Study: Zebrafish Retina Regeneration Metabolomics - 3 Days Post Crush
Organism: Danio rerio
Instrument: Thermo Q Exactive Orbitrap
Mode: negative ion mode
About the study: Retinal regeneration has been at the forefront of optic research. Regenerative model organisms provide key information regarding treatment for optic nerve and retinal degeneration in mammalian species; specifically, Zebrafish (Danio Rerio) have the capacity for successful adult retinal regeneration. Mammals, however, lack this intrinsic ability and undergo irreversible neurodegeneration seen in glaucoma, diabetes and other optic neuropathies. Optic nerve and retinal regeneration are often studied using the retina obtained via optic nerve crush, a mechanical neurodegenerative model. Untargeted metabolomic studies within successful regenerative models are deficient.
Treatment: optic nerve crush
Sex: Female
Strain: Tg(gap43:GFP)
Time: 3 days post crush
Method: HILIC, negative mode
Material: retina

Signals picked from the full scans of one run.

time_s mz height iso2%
413 173.045 2.5e4 -
414 107.044 1.5e5 -
414 313.899 1.2e5 -
414 363.094 8.6e4 -
414 372.874 6.4e4 -
414 155.004 3.9e4 -
414 149.944 3.1e4 -
415 110.984 1.0e5 -
415 310.893 4.1e4 -
415 452.818 3.7e4 -
415 125.035 3.5e4 -
415 469.887 2.9e4 -
415 159.893 2.5e4 -
416 135.029 2.1e5 -
416 432.833 7.3e4 -
416 295.888 6.2e4 -
416 290.906 5.3e4 -
416 136.862 4.5e4 -
417 310.912 3.6e4 -
417 179.997 3.0e4 -
417 258.958 2.8e4 -
417 330.894 2.7e4 -
417 188.962 2.6e4 -
417 211.170 2.4e4 -
418 428.839 1.8e5 -
418 365.890 7.1e4 -
418 204.059 3.8e4 -
418 410.828 3.3e4 -
418 105.045 3.1e4 -
418 191.984 2.5e4 -
419 448.847 2.1e5 -
419 262.990 2.0e5 -
419 278.001 6.9e4 -
419 408.871 3.4e4 -
420 371.901 1.1e5 -
420 314.896 4.8e4 -
421 132.953 7.7e4 -
421 335.939 5.1e4 -
421 168.030 2.3e4 -
423 252.979 4.4e4 -
